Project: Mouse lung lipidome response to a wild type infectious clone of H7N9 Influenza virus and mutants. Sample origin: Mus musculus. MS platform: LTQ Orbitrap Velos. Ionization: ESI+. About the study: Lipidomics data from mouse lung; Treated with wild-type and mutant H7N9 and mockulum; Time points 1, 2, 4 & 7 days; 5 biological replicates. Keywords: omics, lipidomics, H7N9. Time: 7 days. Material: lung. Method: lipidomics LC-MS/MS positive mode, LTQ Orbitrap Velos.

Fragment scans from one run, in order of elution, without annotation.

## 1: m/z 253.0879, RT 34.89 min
| m/z | Abundance |
| ----- | ----- |
| 111.0828 | 5.3 |
| 123.1673 | 3.5 |
| 125.0569 | 4.5 |
| 137.1445 | 4.0 |
| 141.0799 | 3.0 |
| 151.1013 | 4.2 |
| 155.1874 | 2.8 |
| 161.0384 | 2.6 |
| 169.0102 | 12.4 |
| 171.1016 | 4.0 |
| 175.0968 | 7.1 |
| 179.1413 | 5.4 |
| 192.8581 | 10.8 |
| 194.9939 | 89.0 |
| 197.0971 | 13.6 |
| 206.1732 | 3.3 |
| 207.1669 | 11.3 |
| 210.9455 | 93.5 |
| 217.1252 | 19.1 |
| 225.1987 | 2.8 |
| 235.1307 | 100.0 |
| 236.1055 | 5.5 |

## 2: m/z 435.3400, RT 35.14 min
| m/z | Abundance |
| ----- | ----- |
| 98.9838 | 100.0 |
| 109.1003 | 5.5 |
| 123.1163 | 3.4 |
| 149.0222 | 13.9 |
| 150.0255 | 13.1 |
| 151.0269 | 4.0 |
| 167.0357 | 2.4 |
| 210.9489 | 11.8 |
| 212.9469 | 4.0 |
| 249.9432 | 2.3 |
| 250.0890 | 2.6 |
| 270.8619 | 2.1 |
| 416.0715 | 2.1 |
| 419.2188 | 2.6 |

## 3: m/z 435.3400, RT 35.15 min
| m/z | Abundance |
| ----- | ----- |
| 85.0854 | 41.2 |
| 86.1174 | 18.8 |
| 99.1287 | 25.0 |
| 100.1106 | 14.4 |
| 127.0375 | 81.5 |
| 128.1111 | 44.8 |
| 141.0755 | 75.7 |
| 142.1563 | 69.0 |
| 143.0417 | 15.1 |
| 275.0788 | 31.1 |
| 276.1231 | 65.9 |
| 277.1124 | 64.6 |
| 289.1138 | 26.3 |
| 290.1307 | 70.8 |
| 291.1273 | 100.0 |
| 294.2087 | 32.7 |
| 295.2596 | 20.8 |
| 308.1237 | 26.5 |
| 309.2409 | 31.0 |
| 320.9014 | 28.3 |
| 322.9283 | 78.2 |
| 417.3607 | 62.6 |

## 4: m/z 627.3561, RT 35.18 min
| m/z | Abundance |
| ----- | ----- |
| 194.9763 | 15.6 |
| 195.8230 | 2.4 |
| 203.1288 | 4.7 |
| 269.1932 | 2.3 |
| 341.2812 | 100.0 |
| 342.0620 | 3.6 |
| 371.0576 | 2.4 |
| 442.4172 | 2.0 |
| 529.4175 | 2.5 |
| 546.5043 | 2.9 |
| 553.5731 | 2.4 |
| 563.7009 | 2.4 |
| 564.5514 | 4.1 |
| 566.6322 | 2.8 |
| 567.5003 | 4.3 |
| 569.3984 | 3.7 |
| 591.6278 | 3.0 |
| 608.6509 | 4.9 |
| 609.5272 | 9.9 |
| 610.3995 | 3.7 |

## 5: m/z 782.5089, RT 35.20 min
| m/z | Abundance |
| ----- | ----- |
| 124.9991 | 3.3 |
| 146.9810 | 3.4 |
| 184.0722 | 100.0 |
| 219.1730 | 56.5 |
| 260.1630 | 27.3 |
| 303.1685 | 14.2 |
| 346.1743 | 18.9 |
| 599.4942 | 2.3 |

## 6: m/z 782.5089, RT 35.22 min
| m/z | Abundance |
| ----- | ----- |
| 183.9793 | 26.4 |
| 219.1461 | 4.0 |
| 244.1145 | 2.9 |
| 260.1489 | 42.4 |
| 303.1952 | 7.5 |
| 346.1211 | 39.2 |
| 564.3170 | 100.0 |
| 597.5505 | 3.6 |
| 599.5895 | 3.1 |
| 641.6580 | 9.9 |
| 723.6241 | 25.5 |
| 764.7168 | 6.1 |

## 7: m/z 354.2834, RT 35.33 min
| m/z | Abundance |
| ----- | ----- |
| 103.0665 | 100.0 |
| 175.0701 | 75.0 |
| 266.9991 | 2.6 |
| 309.2805 | 2.2 |
| 336.3347 | 9.5 |
| 337.2623 | 32.6 |

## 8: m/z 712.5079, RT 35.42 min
| m/z | Abundance |
| ----- | ----- |
| 311.2669 | 29.4 |
| 425.2169 | 26.7 |
| 450.2919 | 23.3 |
| 455.2399 | 32.0 |
| 467.2692 | 32.9 |
| 527.4679 | 30.0 |
| 531.6443 | 22.6 |
| 539.3578 | 21.7 |
| 558.6134 | 26.6 |
| 576.4982 | 43.6 |
| 588.6134 | 31.4 |
| 614.4501 | 90.8 |
| 625.5059 | 69.6 |
| 627.4568 | 21.9 |
| 649.6310 | 62.1 |
| 651.0397 | 29.5 |
| 652.7183 | 25.0 |
| 653.5668 | 60.1 |
| 654.6256 | 27.2 |
| 661.4449 | 21.6 |
| 668.5588 | 21.4 |
| 694.5593 | 100.0 |

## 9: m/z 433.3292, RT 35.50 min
| m/z | Abundance |
| ----- | ----- |
| 85.1138 | 28.2 |
| 99.1136 | 14.2 |
| 127.0429 | 60.4 |
| 141.0318 | 62.4 |
| 148.9085 | 6.9 |
| 166.8996 | 2.7 |
| 275.0642 | 85.6 |
| 289.0343 | 100.0 |
| 293.0803 | 22.8 |
| 307.1421 | 22.4 |

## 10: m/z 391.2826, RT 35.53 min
| m/z | Abundance |
| ----- | ----- |
| 113.0750 | 32.0 |
| 148.9455 | 100.0 |
| 166.9839 | 24.6 |
| 233.1476 | 2.3 |
| 260.0705 | 3.1 |
| 261.0752 | 23.9 |
| 279.1039 | 91.7 |
| 289.2347 | 2.0 |
| 373.2858 | 7.3 |

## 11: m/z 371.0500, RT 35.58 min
| m/z | Abundance |
| ----- | ----- |
| 111.1425 | 2.0 |
| 128.9865 | 13.2 |
| 146.9937 | 12.0 |
| 161.0826 | 2.3 |
| 195.0215 | 26.4 |
| 203.0991 | 2.8 |
| 237.0948 | 2.6 |
| 241.1001 | 13.2 |
| 259.1562 | 43.1 |
| 268.3160 | 3.3 |
| 269.0728 | 3.7 |
| 287.0671 | 2.2 |
| 294.9716 | 7.9 |
| 311.1915 | 9.3 |
| 325.2622 | 6.4 |
| 326.2631 | 3.5 |
| 328.9989 | 100.0 |
| 329.8597 | 3.1 |
| 352.3099 | 2.8 |
| 353.1336 | 26.8 |
| 354.2212 | 4.2 |
| 355.0970 | 26.9 |

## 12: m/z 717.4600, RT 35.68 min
| m/z | Abundance |
| ----- | ----- |
| 194.9059 | 100.0 |
| 461.3109 | 5.0 |
| 523.5758 | 66.3 |
| 545.4867 | 42.7 |
| 563.5413 | 7.4 |
| 576.5277 | 4.9 |
| 619.4922 | 17.7 |
| 654.1752 | 23.4 |
| 657.3419 | 2.3 |
| 659.5352 | 2.5 |
| 671.4762 | 2.1 |
| 699.5527 | 10.7 |
| 700.5726 | 5.0 |

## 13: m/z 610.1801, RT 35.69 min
| m/z | Abundance |
| ----- | ----- |
| 100.1117 | 2.0 |
| 149.0441 | 19.1 |
| 167.0547 | 3.9 |
| 221.0832 | 30.3 |
| 225.0425 | 2.4 |
| 239.0936 | 13.1 |
| 266.9981 | 4.9 |
| 281.0498 | 15.6 |
| 285.0082 | 38.5 |
| 299.0604 | 20.6 |
| 344.9749 | 6.1 |
| 355.0681 | 100.0 |
| 400.9828 | 13.0 |
| 415.0349 | 8.3 |
| 418.9930 | 7.0 |
| 489.0530 | 2.0 |

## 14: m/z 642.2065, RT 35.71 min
| m/z | Abundance |
| ----- | ----- |
| 100.1118 | 8.4 |
| 123.1257 | 4.5 |
| 149.0439 | 18.4 |
| 169.0915 | 4.5 |
| 221.0837 | 11.2 |
| 223.0620 | 23.4 |
| 225.0419 | 16.6 |
| 228.2031 | 4.1 |
| 237.0777 | 100.0 |
| 266.9974 | 16.1 |
| 273.0193 | 5.4 |
| 281.0493 | 39.0 |
| 285.0085 | 86.9 |
| 299.0599 | 42.5 |
| 341.0152 | 11.9 |
| 355.0681 | 82.4 |
| 359.0261 | 31.9 |
| 518.2540 | 4.8 |

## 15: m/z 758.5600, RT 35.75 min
| m/z | Abundance |
| ----- | ----- |
| 183.9800 | 100.0 |
| 267.0947 | 2.6 |
| 280.9762 | 36.1 |
| 282.0628 | 4.7 |
| 341.0388 | 6.6 |
| 355.0962 | 5.9 |
| 367.3559 | 2.4 |
| 392.3350 | 2.7 |
| 395.3253 | 2.0 |
| 415.0835 | 2.4 |
| 429.0783 | 17.8 |
| 430.1301 | 4.3 |
| 503.1432 | 36.7 |
| 504.0503 | 8.1 |
| 573.4291 | 2.6 |
| 617.5012 | 10.2 |
| 671.4973 | 2.8 |
| 698.5215 | 2.9 |
| 699.6161 | 9.0 |
| 740.5203 | 8.8 |
| 741.4231 | 2.7 |

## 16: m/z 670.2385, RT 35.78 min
| m/z | Abundance |
| ----- | ----- |
| 207.0251 | 5.0 |
| 223.0036 | 13.5 |
| 281.0628 | 3.7 |
| 297.1117 | 3.0 |
| 355.0753 | 100.0 |
| 355.8091 | 2.4 |
| 369.1989 | 4.0 |
| 370.2848 | 3.2 |
| 371.1223 | 77.5 |
| 407.2362 | 3.5 |
| 429.0748 | 5.6 |
| 445.1262 | 45.9 |
| 463.2397 | 11.1 |
| 571.4805 | 2.3 |
| 577.0947 | 8.8 |
| 592.1014 | 5.2 |
| 593.1722 | 83.4 |
| 593.8054 | 3.1 |
| 607.2142 | 18.2 |
| 652.5416 | 2.3 |

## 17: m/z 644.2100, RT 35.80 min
| m/z | Abundance |
| ----- | ----- |
| 149.0430 | 9.2 |
| 223.0634 | 17.2 |
| 225.0448 | 8.3 |
| 237.0779 | 59.7 |
| 238.0780 | 14.4 |
| 239.0747 | 24.0 |
| 281.0511 | 16.7 |
| 283.0483 | 14.0 |
| 285.0081 | 34.0 |
| 286.0086 | 9.1 |
| 287.0055 | 24.7 |
| 299.0596 | 27.8 |
| 300.0607 | 12.1 |
| 301.0589 | 11.6 |
| 341.0174 | 14.4 |
| 342.0166 | 8.2 |
| 343.0130 | 17.0 |
| 355.0679 | 64.1 |
| 356.0688 | 46.7 |
| 357.0657 | 100.0 |
| 359.0220 | 13.6 |
| 361.0255 | 11.7 |

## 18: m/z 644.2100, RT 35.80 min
| m/z | Abundance |
| ----- | ----- |
| 207.1007 | 2.8 |
| 223.0752 | 6.5 |
| 224.0150 | 2.8 |
| 225.0001 | 4.0 |
| 355.0988 | 14.2 |
| 356.0744 | 8.8 |
| 357.0766 | 28.1 |
| 371.1166 | 18.8 |
| 372.0949 | 12.3 |
| 373.1045 | 33.2 |
| 445.1299 | 6.9 |
| 446.1731 | 6.3 |
| 447.1190 | 20.4 |
| 579.2375 | 6.5 |
| 593.1841 | 2.1 |
| 594.3760 | 13.3 |
| 595.1969 | 100.0 |
| 609.1875 | 18.9 |

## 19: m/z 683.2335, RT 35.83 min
| m/z | Abundance |
| ----- | ----- |
| 184.1185 | 18.1 |
| 357.2764 | 17.4 |
| 365.3998 | 22.1 |
| 425.4118 | 17.2 |
| 437.3891 | 17.5 |
| 497.7499 | 31.7 |
| 498.4970 | 52.6 |
| 505.3857 | 17.5 |
| 559.5042 | 34.1 |
| 563.5509 | 16.3 |
| 584.5748 | 18.3 |
| 585.5427 | 81.4 |
| 601.4796 | 27.1 |
| 620.5604 | 35.6 |
| 624.0550 | 55.3 |
| 624.7310 | 100.0 |
| 625.6205 | 55.5 |
| 637.4854 | 38.9 |
| 638.4332 | 62.7 |
| 647.0897 | 27.3 |
| 664.5616 | 37.6 |
| 665.6144 | 81.5 |

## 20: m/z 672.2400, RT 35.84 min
| m/z | Abundance |
| ----- | ----- |
| 207.0171 | 3.8 |
| 223.0536 | 9.9 |
| 224.0668 | 4.2 |
| 224.9675 | 4.5 |
| 355.0668 | 33.7 |
| 356.0529 | 24.7 |
| 357.0665 | 53.8 |
| 371.0640 | 23.1 |
| 372.1512 | 22.3 |
| 373.0713 | 42.2 |
| 431.0733 | 6.3 |
| 445.2059 | 8.7 |
| 446.1414 | 9.9 |
| 447.1068 | 34.4 |
| 573.5355 | 2.8 |
| 574.5710 | 2.8 |
| 579.1748 | 6.3 |
| 593.4229 | 3.8 |
| 595.0597 | 100.0 |
| 609.2373 | 26.8 |
| 653.5786 | 2.5 |
| 654.6290 | 5.4 |

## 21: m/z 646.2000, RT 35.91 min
| m/z | Abundance |
| ----- | ----- |
| 223.0970 | 4.7 |
| 225.0452 | 6.7 |
| 355.1580 | 3.9 |
| 356.1020 | 4.6 |
| 357.0472 | 17.6 |
| 358.0410 | 9.7 |
| 359.0800 | 15.3 |
| 371.1154 | 5.2 |
| 372.0842 | 6.5 |
| 373.0781 | 20.7 |
| 374.0817 | 10.6 |
| 375.0613 | 17.0 |
| 447.1423 | 9.7 |
| 448.1368 | 7.1 |
| 449.1053 | 11.3 |
| 581.2014 | 5.2 |
| 595.4269 | 3.6 |
| 597.0386 | 100.0 |
| 598.0185 | 2.9 |
| 611.1669 | 14.8 |
| 627.6236 | 3.2 |
| 628.5774 | 4.2 |

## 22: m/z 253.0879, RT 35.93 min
| m/z | Abundance |
| ----- | ----- |
| 123.0515 | 5.7 |
| 125.1120 | 5.0 |
| 135.0714 | 2.3 |
| 137.1051 | 5.8 |
| 151.1809 | 5.6 |
| 155.0772 | 3.3 |
| 157.1499 | 2.9 |
| 168.9930 | 10.9 |
| 175.2113 | 6.0 |
| 177.1276 | 6.1 |
| 179.1453 | 4.2 |
| 183.1494 | 2.3 |
| 193.0333 | 19.8 |
| 195.0048 | 66.9 |
| 197.1564 | 15.1 |
| 207.0908 | 16.7 |
| 209.1713 | 3.6 |
| 210.9926 | 100.0 |
| 218.0746 | 2.7 |
| 225.2411 | 3.3 |
| 235.1605 | 90.4 |
| 236.2538 | 4.0 |

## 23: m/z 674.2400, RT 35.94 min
| m/z | Abundance |
| ----- | ----- |
| 223.1299 | 5.6 |
| 225.0151 | 6.1 |
| 355.0957 | 8.5 |
| 356.0885 | 11.2 |
| 357.0273 | 44.5 |
| 358.0358 | 26.6 |
| 359.0356 | 32.1 |
| 371.2359 | 5.8 |
| 372.0959 | 10.5 |
| 373.0830 | 25.5 |
| 374.0637 | 18.6 |
| 375.0776 | 26.0 |
| 447.1842 | 18.6 |
| 448.1977 | 11.6 |
| 449.1109 | 19.2 |
| 489.3435 | 5.4 |
| 581.0483 | 11.7 |
| 595.2114 | 5.9 |
| 597.0544 | 100.0 |
| 611.3443 | 17.8 |
| 656.5389 | 13.8 |
| 657.4957 | 11.1 |

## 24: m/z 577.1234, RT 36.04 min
| m/z | Abundance |
| ----- | ----- |
| 193.1301 | 9.1 |
| 220.9741 | 44.5 |
| 237.2376 | 17.7 |
| 239.1974 | 10.7 |
| 265.1577 | 31.5 |
| 281.0324 | 37.6 |
| 313.2028 | 9.2 |
| 320.2575 | 10.4 |
| 355.1486 | 49.8 |
| 415.0368 | 49.0 |
| 447.4002 | 11.2 |
| 488.9663 | 21.0 |
| 495.4586 | 9.6 |
| 501.5608 | 12.2 |
| 503.5557 | 17.2 |
| 517.3959 | 16.4 |
| 519.5257 | 15.8 |
| 533.3836 | 12.3 |
| 558.6035 | 28.9 |
| 559.5968 | 100.0 |
| 560.5029 | 38.5 |
| 569.0808 | 8.7 |

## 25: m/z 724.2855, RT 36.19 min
| m/z | Abundance |
| ----- | ----- |
| 361.2666 | 33.4 |
| 364.2431 | 100.0 |
| 365.3378 | 40.2 |
| 366.3909 | 12.2 |
| 451.5185 | 10.1 |
| 510.6224 | 9.2 |
| 539.5701 | 39.0 |
| 582.4110 | 9.6 |
| 583.6160 | 13.7 |
| 600.6705 | 18.0 |
| 625.5183 | 18.9 |
| 626.5522 | 16.1 |
| 643.6954 | 13.0 |
| 661.6710 | 26.9 |
| 664.4309 | 10.8 |
| 665.5356 | 28.2 |
| 678.7516 | 9.8 |
| 679.5964 | 22.7 |
| 689.6342 | 9.2 |
| 705.7843 | 29.3 |
| 706.5668 | 63.9 |
| 707.6365 | 25.9 |

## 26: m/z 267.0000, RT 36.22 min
| m/z | Abundance |
| ----- | ----- |
| 97.1203 | 3.7 |
| 109.0926 | 4.0 |
| 123.1498 | 12.9 |
| 137.1340 | 6.4 |
| 139.1189 | 4.3 |
| 151.1104 | 8.1 |
| 155.1275 | 8.8 |
| 163.1014 | 3.5 |
| 169.0882 | 23.4 |
| 171.1977 | 3.8 |
| 191.1540 | 6.7 |
| 193.0562 | 6.3 |
| 203.1574 | 6.1 |
| 206.1892 | 3.3 |
| 207.1452 | 7.8 |
| 209.0527 | 13.1 |
| 211.1423 | 20.8 |
| 221.1563 | 8.6 |
| 224.9297 | 8.0 |
| 231.2397 | 24.5 |
| 239.2855 | 5.8 |
| 249.1054 | 100.0 |

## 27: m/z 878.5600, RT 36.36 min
| m/z | Abundance |
| ----- | ----- |
| 286.9333 | 9.4 |
| 505.3137 | 6.5 |
| 560.5709 | 6.0 |
| 591.4676 | 6.8 |
| 594.1448 | 7.1 |
| 622.1598 | 8.9 |
| 671.6545 | 5.9 |
| 693.6140 | 61.7 |
| 739.6119 | 12.3 |
| 791.5807 | 100.0 |
| 792.6968 | 17.6 |
| 797.7523 | 6.2 |
| 800.1827 | 6.5 |
| 802.5623 | 8.4 |
| 804.3726 | 7.8 |
| 818.6603 | 9.8 |
| 820.6223 | 18.3 |
| 833.7855 | 8.0 |
| 846.5950 | 9.6 |
| 859.9149 | 16.0 |
| 860.7186 | 41.6 |
| 861.7323 | 14.1 |

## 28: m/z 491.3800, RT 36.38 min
| m/z | Abundance |
| ----- | ----- |
| 403.1244 | 4.9 |
| 431.5216 | 2.6 |
| 445.3437 | 18.5 |
| 446.3100 | 100.0 |
| 447.2097 | 2.6 |
| 449.2805 | 2.3 |
| 473.3257 | 13.0 |
| 474.3620 | 2.1 |
| 482.9492 | 2.9 |

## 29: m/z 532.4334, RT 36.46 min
| m/z | Abundance |
| ----- | ----- |
| 100.1118 | 100.0 |
| 119.1485 | 3.2 |
| 133.0844 | 3.8 |
| 152.9430 | 2.4 |
| 161.1340 | 2.2 |
| 171.9926 | 2.8 |
| 263.0774 | 2.5 |
| 375.1712 | 12.4 |
| 431.2334 | 11.1 |
| 452.3161 | 2.6 |
| 472.8687 | 4.7 |
| 478.6566 | 2.8 |
| 487.2870 | 3.4 |
| 501.2812 | 2.6 |
| 514.4613 | 3.1 |

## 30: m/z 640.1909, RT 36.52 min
| m/z | Abundance |
| ----- | ----- |
| 281.0159 | 95.4 |
| 284.2624 | 4.5 |
| 297.0486 | 100.0 |
| 297.7275 | 6.0 |
| 299.0257 | 34.9 |
| 341.3633 | 6.3 |
| 355.0076 | 48.1 |
| 371.1569 | 12.4 |
| 372.9681 | 20.3 |
| 387.2918 | 4.3 |
| 454.4550 | 5.6 |
| 455.3422 | 16.5 |
| 576.8358 | 8.7 |
| 577.4928 | 8.8 |
| 582.3387 | 6.4 |
| 583.2424 | 18.6 |
| 584.5037 | 4.5 |
| 594.4733 | 36.7 |
| 595.2144 | 67.7 |
| 621.5173 | 8.4 |
| 622.4053 | 24.0 |
| 623.4405 | 10.7 |
